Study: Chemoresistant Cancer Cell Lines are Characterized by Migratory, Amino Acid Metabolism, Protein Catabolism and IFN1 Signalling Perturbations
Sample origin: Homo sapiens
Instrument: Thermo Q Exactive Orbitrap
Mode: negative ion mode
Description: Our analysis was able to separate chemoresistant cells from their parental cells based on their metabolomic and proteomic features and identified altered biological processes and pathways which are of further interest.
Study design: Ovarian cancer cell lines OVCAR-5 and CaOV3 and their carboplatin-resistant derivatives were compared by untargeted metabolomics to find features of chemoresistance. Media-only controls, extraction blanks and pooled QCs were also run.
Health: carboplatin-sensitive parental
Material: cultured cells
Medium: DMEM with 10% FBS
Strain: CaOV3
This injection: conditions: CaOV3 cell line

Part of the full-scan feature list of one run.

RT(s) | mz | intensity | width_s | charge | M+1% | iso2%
1374 | 521.326 | 1.1e6 | 17 | - | - | -
1375 | 271.081 | 9.4e5 | 30 | - | - | -
1375 | 229.061 | 7.1e5 | 30 | 1 | 9 | -
1375 | 183.112 | 5.9e5 | 24 | - | - | -
1376 | 131.082 | 4.4e6 | 22 | 1 | 5 | -
1376 | 347.215 | 2.9e6 | 18 | 1 | 15 | -
1376 | 195.086 | 1.1e6 | 30 | - | - | -
1377 | 174.101 | 7.1e5 | 22 | - | - | -
1378 | 369.197 | 8.6e5 | 22 | 1 | 17 | -
1389 | 90.971 | 7.4e5 | 7 | - | - | -
1390 | 96.969 | 2.6e6 | 16 | - | - | -
1392 | 94.980 | 1.6e6 | 29 | - | - | -
1405 | 90.971 | 8.4e5 | 20 | - | - | -
1406 | 94.980 | 1.4e6 | 21 | - | - | -
1412 | 100.985 | 6.9e5 | 38 | - | - | -
1414 | 90.028 | 7.2e5 | 22 | - | - | -
1418 | 105.936 | 6.7e5 | 18 | - | - | -
1420 | 90.971 | 8.5e5 | 41 | - | - | -
1427 | 94.980 | 1.3e6 | 14 | - | - | -
1432 | 96.969 | 2.3e6 | 6 | - | - | -
1432 | 90.028 | 6.7e5 | 6 | - | - | -
1435 | 105.936 | 6.6e5 | 32 | - | - | -
1441 | 96.969 | 2.5e6 | 7 | - | - | -
1441 | 94.980 | 1.4e6 | 7 | - | - | -
1447 | 94.980 | 1.4e6 | 22 | - | - | -
1450 | 96.969 | 2.4e6 | 7 | - | - | -
1451 | 100.985 | 6.8e5 | 15 | - | - | -
1456 | 96.969 | 2.4e6 | 13 | - | - | -
1456 | 94.993 | 6.3e5 | 117 | - | - | -
1458 | 90.028 | 6.1e5 | 8 | - | - | -
1468 | 94.980 | 1.4e6 | 10 | - | - | -
1474 | 96.969 | 2.2e6 | 12 | - | - | -
1474 | 105.936 | 6.0e5 | 16 | - | - | -
1480 | 94.980 | 1.3e6 | 40 | - | - | -
1482 | 105.936 | 6.1e5 | 6 | - | - | -
1485 | 96.969 | 2.2e6 | 9 | - | - | -
1485 | 100.985 | 6.4e5 | 20 | - | - | -
1488 | 90.971 | 8.5e5 | 26 | - | - | -
1489 | 96.969 | 2.1e6 | 31 | - | - | -
1489 | 100.985 | 6.2e5 | 13 | - | - | -
1497 | 105.936 | 5.6e5 | 10 | - | - | -
1512 | 105.936 | 5.4e5 | 10 | - | - | -
1515 | 100.985 | 6.4e5 | 8 | - | - | -
1515 | 90.027 | 5.6e5 | 8 | - | - | -
1521 | 90.971 | 8.1e5 | 13 | - | - | -
1525 | 90.971 | 8.4e5 | 7 | - | - | -
1525 | 94.993 | 6.2e5 | 32 | - | - | -
1527 | 96.969 | 1.7e6 | 6 | - | - | -
1527 | 105.936 | 5.9e5 | 21 | - | - | -
1529 | 100.985 | 5.7e5 | 11 | - | - | -
1538 | 94.980 | 1.0e6 | 5 | - | - | -
1541 | 100.985 | 5.9e5 | 9 | - | - | -
1544 | 94.980 | 9.9e5 | 14 | - | - | -
1556 | 90.971 | 8.9e5 | 12 | - | - | -
1560 | 100.985 | 5.8e5 | 13 | - | - | -
1568 | 100.985 | 6.0e5 | 13 | - | - | -
1571 | 90.971 | 9.1e5 | 14 | - | - | -
1578 | 100.985 | 5.9e5 | 7 | - | - | -
1579 | 90.971 | 8.6e5 | 4 | - | - | -
1594 | 90.971 | 8.7e5 | 17 | - | - | -
1597 | 100.985 | 6.4e5 | 9 | - | - | -
1600 | 90.971 | 8.4e5 | 9 | - | - | -
1610 | 94.980 | 1.2e6 | 31 | - | - | -
1610 | 90.971 | 8.5e5 | 6 | - | - | -
1610 | 100.985 | 5.9e5 | 13 | - | - | -
1614 | 100.985 | 6.5e5 | 4 | - | - | -
1617 | 100.985 | 5.9e5 | 8 | - | - | -
1619 | 134.865 | 5.0e6 | 7 | - | - | -
1620 | 170.833 | 4.8e6 | 5 | - | - | -
1620 | 221.800 | 3.7e6 | 7 | - | - | -
1620 | 172.830 | 3.6e6 | 5 | - | - | -
1620 | 172.958 | 3.1e6 | 8 | - | - | -
1620 | 168.836 | 3.0e6 | 5 | - | - | -
1620 | 232.763 | 2.0e6 | 5 | - | - | -
1620 | 136.863 | 1.8e6 | 7 | - | - | -
1620 | 174.828 | 1.6e6 | 5 | - | - | -
1620 | 208.934 | 1.5e6 | 4 | - | - | -
1620 | 234.761 | 1.4e6 | 5 | - | - | -
1620 | 230.766 | 1.0e6 | 6 | - | - | -
1620 | 170.996 | 8.9e5 | 6 | - | - | -
1620 | 210.931 | 7.0e5 | 4 | - | - | -
1620 | 236.759 | 5.8e5 | 4 | - | - | -
1620 | 385.695 | 5.7e5 | 6 | - | - | -
1621 | 216.830 | 4.4e6 | 7 | - | - | -
1621 | 225.795 | 3.2e6 | 7 | - | - | -
1621 | 310.733 | 2.5e6 | 6 | - | - | -
1621 | 401.663 | 1.8e6 | 6 | 1 | 6 | 98
1621 | 316.726 | 1.6e6 | 6 | - | - | -
1621 | 169.834 | 1.5e6 | 6 | - | - | -
1621 | 167.836 | 1.1e6 | 5 | - | - | -
1621 | 227.793 | 9.3e5 | 7 | - | - | -
1621 | 405.658 | 8.6e5 | 6 | - | - | -
1621 | 399.665 | 6.9e5 | 6 | - | - | -
1621 | 171.831 | 6.6e5 | 6 | - | - | -
1621 | 383.697 | 6.1e5 | 6 | - | - | -
1621 | 218.828 | 5.9e5 | 7 | - | - | -
1622 | 492.593 | 5.6e5 | 6 | - | - | -
1623 | 96.969 | 4.8e6 | 5 | - | - | -
1623 | 301.767 | 3.5e6 | 6 | 1 | 3 | -
1623 | 171.139 | 1.1e6 | 7 | 1 | 12 | -
1623 | 307.761 | 1.0e6 | 6 | - | - | -
1623 | 157.123 | 6.2e5 | 19 | - | - | -
1623 | 392.697 | 2.1e6 | 7 | 1 | 6 | 90
1623 | 336.898 | 9.6e5 | 6 | 1 | 36 | -
1623 | 390.699 | 9.5e5 | 7 | - | - | -
1623 | 483.627 | 7.5e5 | 6 | - | - | -
1623 | 396.693 | 6.9e5 | 7 | - | - | -
1623 | 185.154 | 6.4e5 | 6 | - | - | -
1623 | 481.629 | 6.0e5 | 7 | - | - | -
1624 | 276.931 | 1.9e6 | 6 | - | - | -
1624 | 95.980 | 1.7e6 | 6 | - | - | -
1624 | 258.920 | 1.4e6 | 6 | - | - | -
1624 | 174.947 | 1.3e6 | 6 | - | - | -
1624 | 198.954 | 1.3e6 | 8 | - | - | -
1624 | 328.924 | 1.2e6 | 6 | 1 | 14 | 17
1624 | 406.901 | 8.6e5 | 6 | 1 | 20 | -
1625 | 130.931 | 2.1e6 | 39 | - | - | -
1625 | 250.947 | 1.4e6 | 8 | - | - | -
1626 | 138.987 | 1.0e6 | 6 | - | - | -
1626 | 132.929 | 8.2e5 | 20 | - | - | -
1627 | 152.534 | 1.8e6 | 9 | 2 | 13 | -
1627 | 172.970 | 1.7e6 | 14 | - | - | -
1627 | 198.000 | 7.0e5 | 13 | 2 | 13 | -
1627 | 368.987 | 6.1e5 | 15 | - | - | -
1627 | 472.664 | 6.1e5 | 8 | - | - | -
1628 | 366.989 | 1.3e6 | 13 | - | - | -
1628 | 308.057 | 9.0e5 | 14 | - | - | -
1628 | 184.494 | 8.8e5 | 8 | - | - | -
1629 | 94.993 | 2.6e6 | 23 | - | - | -
1629 | 197.001 | 1.9e6 | 14 | - | - | -
1629 | 106.041 | 6.6e5 | 8 | - | - | -
1629 | 120.972 | 5.5e5 | 34 | - | - | -
1630 | 183.495 | 1.8e6 | 10 | 2 | 11 | -
1630 | 367.997 | 1.4e6 | 29 | - | - | -
1630 | 369.995 | 7.3e5 | 26 | - | - | -
1630 | 168.050 | 6.4e5 | 35 | - | - | -
1631 | 191.019 | 1.0e6 | 22 | 1 | 12 | -
1632 | 235.170 | 1.8e6 | 33 | - | - | -
1632 | 227.961 | 5.4e5 | 11 | - | - | -
1634 | 292.801 | 4.3e6 | 26 | 1 | 5 | -
1634 | 189.131 | 1.2e6 | 29 | - | - | -
1634 | 383.732 | 1.9e6 | 26 | - | - | -
1634 | 385.730 | 1.2e6 | 26 | - | - | -
1634 | 549.305 | 1.0e6 | 28 | 1 | 29 | -
1634 | 292.191 | 9.3e5 | 28 | - | - | -
1634 | 115.939 | 8.0e5 | 20 | - | - | -
1635 | 207.865 | 3.0e6 | 25 | - | - | -
1635 | 296.797 | 2.3e6 | 26 | 1 | 7 | -
1635 | 235.121 | 1.2e6 | 25 | - | - | -
1636 | 221.154 | 1.3e6 | 28 | - | - | -
1636 | 105.000 | 1.2e6 | 28 | - | - | -
1636 | 286.238 | 1.1e6 | 27 | 1 | 24 | -
1636 | 775.472 | 8.2e5 | 30 | - | - | -
1636 | 220.146 | 6.0e5 | 33 | - | - | -
1637 | 167.058 | 8.0e5 | 40 | - | - | -
1639 | 131.013 | 1.1e6 | 14 | - | - | -
1639 | 130.017 | 9.4e5 | 14 | - | - | -
1639 | 217.000 | 9.1e5 | 13 | - | - | -
1639 | 269.212 | 7.4e5 | 30 | - | - | -
1639 | 137.024 | 6.0e5 | 16 | - | - | -
1640 | 218.993 | 4.2e6 | 13 | - | - | -
1640 | 217.996 | 3.2e6 | 13 | - | - | -
1640 | 381.733 | 1.0e6 | 25 | - | - | -
1640 | 288.156 | 9.5e5 | 16 | - | - | -
1640 | 203.017 | 6.5e5 | 16 | - | - | -
1641 | 474.662 | 5.9e5 | 25 | - | - | -
1642 | 271.227 | 7.3e5 | 32 | - | - | -
1642 | 159.027 | 5.4e5 | 17 | - | - | -
1643 | 182.009 | 1.2e6 | 18 | - | - | -
1644 | 512.344 | 1.2e6 | 35 | - | - | -
1644 | 160.076 | 6.3e5 | 20 | - | - | -
1644 | 266.151 | 8.1e5 | 25 | - | - | -
1645 | 381.202 | 2.2e6 | 35 | - | - | -
1645 | 237.124 | 1.3e6 | 39 | - | - | -
1645 | 490.873 | 5.5e5 | 27 | - | - | -
1646 | 286.177 | 1.0e6 | 30 | - | - | -
1646 | 221.862 | 9.2e5 | 36 | - | - | -
1646 | 297.243 | 8.7e5 | 29 | - | - | -
1647 | 309.173 | 2.6e6 | 30 | - | - | -
1647 | 227.166 | 5.7e5 | 36 | - | - | -
1648 | 265.147 | 4.9e6 | 30 | - | - | -
1648 | 269.248 | 1.8e6 | 35 | - | - | -
1648 | 151.040 | 9.2e5 | 16 | - | - | -
1648 | 738.511 | 5.6e5 | 34 | - | - | -
1649 | 717.483 | 1.5e6 | 26 | - | - | -
1649 | 267.232 | 5.7e5 | 26 | - | - | -
1649 | 253.217 | 5.6e5 | 33 | - | - | -
1650 | 281.248 | 1.0e6 | 33 | - | - | -
1650 | 761.514 | 6.8e5 | 7 | 1 | 67 | 44
1650 | 490.305 | 6.2e5 | 24 | - | - | -
1651 | 353.199 | 1.8e6 | 35 | 1 | 27 | -
1651 | 261.137 | 1.3e6 | 25 | - | - | -
1651 | 397.225 | 1.2e6 | 30 | 1 | 24 | -
1651 | 287.161 | 6.7e5 | 35 | - | - | -
1652 | 279.232 | 5.6e5 | 24 | 1 | 25 | -
1654 | 250.144 | 5.9e5 | 29 | - | - | -
1654 | 299.259 | 5.8e5 | 25 | - | - | -
1655 | 718.485 | 7.0e5 | 22 | - | - | -
1655 | 713.472 | 6.7e5 | 26 | - | - | -
1655 | 441.252 | 6.1e5 | 28 | 1 | 40 | -
1659 | 219.863 | 1.2e6 | 37 | - | - | -
1661 | 213.186 | 1.8e6 | 27 | - | - | -
1661 | 285.799 | 6.9e5 | 70 | - | - | -
1667 | 585.203 | 1.3e6 | 12 | 1 | 24 | 105
1667 | 589.198 | 5.5e5 | 13 | 1 | 36 | -
1674 | 490.595 | 6.2e5 | 26 | - | - | -
1675 | 96.935 | 1.5e6 | 8 | - | - | -
1681 | 98.933 | 1.1e6 | 9 | - | - | -
1682 | 96.935 | 2.4e6 | 6 | - | - | -
1682 | 492.593 | 7.9e5 | 27 | - | - | -
1687 | 401.663 | 2.7e6 | 38 | 1 | 4 | 94
1687 | 405.658 | 1.4e6 | 41 | - | - | -
1688 | 399.665 | 1.0e6 | 39 | - | - | -
1689 | 472.629 | 1.4e6 | 36 | - | - | -
1691 | 238.756 | 1.7e6 | 37 | - | - | -
1694 | 474.627 | 1.4e6 | 35 | - | - | -
1695 | 476.625 | 8.8e5 | 36 | - | - | -
1695 | 96.935 | 5.0e6 | 14 | - | - | -
1702 | 105.936 | 3.3e6 | 129 | - | - | -
1715 | 212.861 | 8.1e5 | 111 | - | - | -
1719 | 210.863 | 8.9e5 | 108 | - | - | -
1719 | 121.931 | 6.5e5 | 75 | - | - | -
1724 | 139.917 | 6.5e5 | 5 | - | - | -
1730 | 143.919 | 7.4e5 | 87 | - | - | -
1731 | 256.800 | 1.2e6 | 62 | - | - | -
1733 | 178.866 | 3.6e6 | 80 | - | - | -
1736 | 189.864 | 1.6e6 | 85 | - | - | -
1737 | 176.868 | 4.5e6 | 78 | - | - | -
1738 | 209.827 | 3.8e6 | 106 | - | - | -
1738 | 305.728 | 2.6e6 | 53 | - | - | -
1738 | 258.798 | 1.5e6 | 72 | - | - | -
1738 | 250.817 | 5.5e5 | 51 | - | - | -
1738 | 303.730 | 3.8e6 | 56 | - | - | -
1738 | 194.834 | 2.0e6 | 117 | - | - | -
1738 | 301.732 | 1.9e6 | 52 | - | - | -
1738 | 394.660 | 1.2e6 | 57 | - | - | -
1738 | 307.726 | 1.1e6 | 50 | - | - | -
1739 | 96.969 | 1.9e6 | 84 | - | - | -
1741 | 159.886 | 1.4e6 | 119 | - | - | -
1742 | 198.829 | 9.6e5 | 101 | - | - | -
1742 | 206.836 | 8.5e5 | 71 | - | - | -
1745 | 260.796 | 7.0e5 | 55 | - | - | -
1746 | 204.838 | 6.8e5 | 64 | - | - | -
1748 | 276.799 | 9.7e5 | 84 | - | - | -
1748 | 141.920 | 1.5e6 | 85 | - | - | -
1748 | 180.864 | 8.6e5 | 71 | - | - | -
1749 | 392.663 | 1.2e6 | 54 | - | - | -
1749 | 390.665 | 5.8e5 | 17 | - | - | -
1755 | 259.782 | 1.3e6 | 97 | - | - | -
1756 | 196.832 | 2.4e6 | 110 | - | - | -
1756 | 396.658 | 5.9e5 | 15 | - | - | -
1757 | 323.694 | 3.0e6 | 107 | - | - | -
1757 | 325.691 | 1.5e6 | 106 | - | - | -
1758 | 312.696 | 3.4e6 | 136 | - | - | -
1758 | 321.696 | 3.0e6 | 138 | - | - | -
1758 | 257.785 | 9.7e5 | 87 | - | - | -
1761 | 310.698 | 1.6e6 | 133 | - | - | -
1761 | 294.730 | 6.3e5 | 94 | - | - | -
1762 | 261.780 | 7.0e5 | 105 | - | - | -
1768 | 314.694 | 3.3e6 | 140 | - | - | -
1768 | 232.824 | 6.9e5 | 63 | - | - | -
1769 | 412.592 | 7.0e5 | 79 | - | - | -
1772 | 319.698 | 1.4e6 | 115 | - | - | -
1773 | 218.793 | 2.7e6 | 147 | - | - | -
1773 | 299.796 | 6.9e5 | 118 | - | - | -
1778 | 316.692 | 1.6e6 | 127 | - | - | -
1778 | 161.884 | 1.1e6 | 127 | - | - | -
1780 | 105.936 | 3.2e6 | 21 | - | - | -
1781 | 412.626 | 1.2e6 | 71 | - | - | -
1787 | 318.689 | 5.9e5 | 87 | - | - | -
1788 | 228.829 | 1.3e6 | 120 | - | - | -
1793 | 303.792 | 5.5e5 | 15 | - | - | -
1799 | 410.628 | 9.8e5 | 94 | - | - | -
1808 | 626.354 | 8.9e5 | 63 | - | - | -
1811 | 628.352 | 1.1e6 | 73 | - | - | -
1815 | 630.350 | 1.0e6 | 37 | - | - | -
1815 | 414.624 | 8.5e5 | 13 | - | - | -
1815 | 632.347 | 6.7e5 | 46 | - | - | -
1828 | 524.460 | 1.1e6 | 97 | - | - | -
1829 | 536.446 | 1.3e6 | 100 | - | - | -
1839 | 426.562 | 6.0e5 | 39 | - | - | -
1839 | 501.559 | 5.9e5 | 7 | - | - | -
1863 | 89.024 | 5.1e6 | 10 | - | - | -
1880 | 96.935 | 4.2e6 | 5 | - | - | -
1896 | 96.935 | 4.0e6 | 6 | - | - | -
1897 | 132.863 | 6.0e5 | 4 | - | - | -
1911 | 98.967 | 1.3e6 | 149 | - | - | -
